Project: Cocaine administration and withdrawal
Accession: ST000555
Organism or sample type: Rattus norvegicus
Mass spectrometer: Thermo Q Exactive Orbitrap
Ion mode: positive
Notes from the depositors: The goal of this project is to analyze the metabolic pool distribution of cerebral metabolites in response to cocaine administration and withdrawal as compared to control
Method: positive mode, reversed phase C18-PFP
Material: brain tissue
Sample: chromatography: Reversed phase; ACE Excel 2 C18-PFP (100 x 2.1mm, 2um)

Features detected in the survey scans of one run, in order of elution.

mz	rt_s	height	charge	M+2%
525.7	284	3.8e4	-	-
804.1	285	9.0e4	-	-
634.8	285	8.8e4	1	-
793.3	285	7.6e4	-	-
188.1	285	7.4e4	-	-
260.1	285	6.7e4	-	-
532.6	285	6.5e4	-	-
532.1	285	6.2e4	-	-
624.6	285	6.1e4	-	-
627.9	285	4.9e4	-	-
115.2	285	3.4e4	-	-
648.1	285	1.1e5	-	-
542.2	285	1.1e5	-	-
543.1	285	1.0e5	-	-
550.4	285	9.6e4	1	-
649.1	285	7.8e4	1	-
240.2	285	7.5e4	-	-
633.3	285	6.2e4	-	-
652.3	285	5.6e4	1	-
546.6	285	5.3e4	-	-
245.2	285	4.3e4	-	-
645.8	285	3.9e4	-	-
640.7	285	3.8e4	-	-
642.3	285	3.3e4	-	-
557.7	285	9.7e4	-	-
244.2	285	9.3e4	-	-
551.4	285	9.2e4	1	-
546.9	285	6.6e4	-	-
664.3	285	5.2e4	-	-
538.1	285	5.0e4	-	-
658.1	285	4.6e4	1	-
654.2	285	4.1e4	-	-
650.9	285	3.9e4	-	-
660.8	285	2.9e4	-	-
555.0	285	2.9e4	-	-
545.2	285	2.9e4	-	-
340.4	285	2.9e4	-	-
395.3	286	5.9e4	-	-
547.5	286	4.1e4	-	-
560.4	286	3.7e4	-	-
555.8	286	3.4e4	-	-
86.4	286	3.2e4	-	-
553.1	286	3.1e4	-	-
562.2	286	3.1e4	-	-
659.9	286	2.8e4	-	-
668.8	286	2.8e4	-	-
545.7	286	2.7e4	-	-
564.2	286	1.1e5	1	-
379.2	286	8.6e4	1	-
673.5	286	7.8e4	1	-
566.0	286	5.1e4	1	-
272.2	286	4.9e4	-	-
666.6	286	4.9e4	-	-
678.9	286	4.0e4	-	-
401.4	286	3.4e4	-	-
663.1	286	3.3e4	-	-
571.6	287	1.1e5	-	-
579.0	287	9.6e4	-	-
691.1	287	8.5e4	1	-
580.0	287	7.7e4	-	-
569.0	287	7.2e4	1	-
576.1	287	6.0e4	-	-
426.1	287	5.5e4	-	-
573.1	287	4.8e4	-	-
682.9	287	4.5e4	-	-
583.8	287	4.2e4	-	-
563.1	287	3.8e4	-	-
561.4	287	3.7e4	-	-
687.4	287	3.2e4	-	-
679.4	287	3.1e4	-	-
594.3	287	3.0e4	-	-
588.7	287	3.0e4	-	-
689.5	287	3.0e4	-	-
672.2	287	2.9e4	-	-
593.6	287	7.8e4	-	-
586.8	287	6.1e4	-	-
175.0	287	5.5e4	-	-
700.6	287	3.0e4	1	-
588.2	287	2.7e4	-	-
586.3	288	8.1e4	-	-
600.9	288	5.4e4	-	-
601.8	288	4.6e4	-	-
595.0	288	3.8e4	-	-
591.2	288	3.6e4	-	-
717.3	288	2.7e4	-	-
596.0	288	2.7e4	-	-
282.3	288	4.0e4	-	-
608.2	288	3.4e4	-	-
609.2	288	3.1e4	-	-
338.0	288	6.2e4	-	-
358.2	288	4.3e4	-	-
155.1	289	4.7e4	-	-
95.3	289	3.5e4	-	-
442.3	289	3.4e4	-	-
409.2	289	6.1e4	1	28
207.0	291	8.0e4	-	-
95.7	291	5.0e4	-	-
208.1	291	5.0e4	-	-
176.1	291	3.4e4	-	-
318.1	291	4.0e4	-	-
402.3	291	2.7e4	-	-
242.1	292	6.5e4	-	-
934.9	292	3.1e4	-	-
219.1	292	5.2e4	-	-
348.1	292	4.9e4	-	-
214.2	292	3.1e4	-	-
404.1	292	3.1e4	-	-
449.1	293	2.9e4	-	-
206.2	293	5.9e4	-	-
284.1	293	5.4e4	-	-
563.2	293	3.3e4	-	-
461.3	293	2.9e4	-	-
684.6	293	2.8e4	-	-
172.3	294	5.5e4	-	-
160.3	294	4.2e4	-	-
344.0	295	6.7e4	-	-
327.0	295	6.7e4	-	-
329.0	295	6.1e4	-	-
331.1	295	3.7e4	-	-
345.8	296	6.1e4	1	-
292.2	296	4.6e4	-	-
310.3	296	3.5e4	-	-
454.1	296	2.7e4	-	-
253.1	296	9.5e4	-	-
263.0	296	7.3e4	-	-
374.8	296	6.5e4	-	-
293.2	296	5.7e4	-	-
277.1	296	3.4e4	-	-
414.3	296	3.2e4	-	-
349.1	296	2.9e4	-	-
308.2	296	2.9e4	-	-
386.2	296	2.6e4	-	-
446.1	296	2.6e4	-	-
270.1	297	1.0e5	-	-
415.4	297	4.8e4	-	-
908.3	297	3.7e4	-	-
275.0	297	3.5e4	-	-
416.3	297	3.2e4	-	-
405.3	297	3.1e4	-	-
113.2	297	3.0e4	-	-
406.2	297	2.8e4	-	-
419.2	297	2.7e4	-	-
244.1	297	8.9e4	-	-
266.1	297	2.8e4	-	-
505.6	298	7.3e4	-	-
86.5	298	4.9e4	-	-
353.2	298	3.4e4	-	-
511.4	298	3.3e4	-	-
475.4	298	2.9e4	-	-
594.1	298	2.8e4	-	-
196.9	298	1.2e5	-	-
268.1	298	7.9e4	-	-
294.1	299	9.3e4	-	-
505.4	299	4.0e4	-	-
500.3	299	3.1e4	-	-
201.0	300	9.9e4	-	-
451.2	300	6.4e4	1	-
473.5	300	6.1e4	1	-
465.0	300	3.9e4	-	-
489.2	300	3.4e4	-	-
238.2	300	2.8e4	-	-
231.1	300	6.5e4	-	-
343.3	300	6.2e4	-	-
338.2	300	4.8e4	-	-
350.2	300	4.3e4	-	-
394.2	300	3.2e4	-	-
466.2	300	3.2e4	-	-
395.3	300	3.1e4	-	-
467.4	301	5.9e4	-	-
250.1	301	5.7e4	-	-
497.3	301	3.8e4	-	-
481.2	301	3.6e4	-	-
567.2	301	2.6e4	-	-
304.1	301	6.1e4	-	-
269.1	301	5.3e4	-	-
462.1	301	3.1e4	-	-
232.1	302	1.2e5	-	-
264.0	302	6.7e4	-	-
215.1	302	6.8e4	-	-
287.1	302	4.3e4	-	-
258.1	303	1.1e5	-	-
254.1	303	7.6e4	-	-
221.2	303	6.0e4	-	-
237.2	303	4.8e4	-	-
95.5	303	4.3e4	-	-
294.1	303	8.4e4	-	-
241.1	303	4.6e4	-	-
286.1	303	4.4e4	-	-
351.3	303	4.3e4	-	-
337.2	303	4.1e4	-	-
233.2	303	4.3e4	-	-
278.1	303	3.0e4	-	-
594.6	303	2.8e4	-	-
486.2	303	2.6e4	-	-
601.0	303	2.6e4	-	-
248.1	304	6.7e4	-	-
598.0	304	3.1e4	-	-
600.0	304	3.0e4	-	-
216.3	304	1.0e5	-	-
239.3	304	8.9e4	-	-
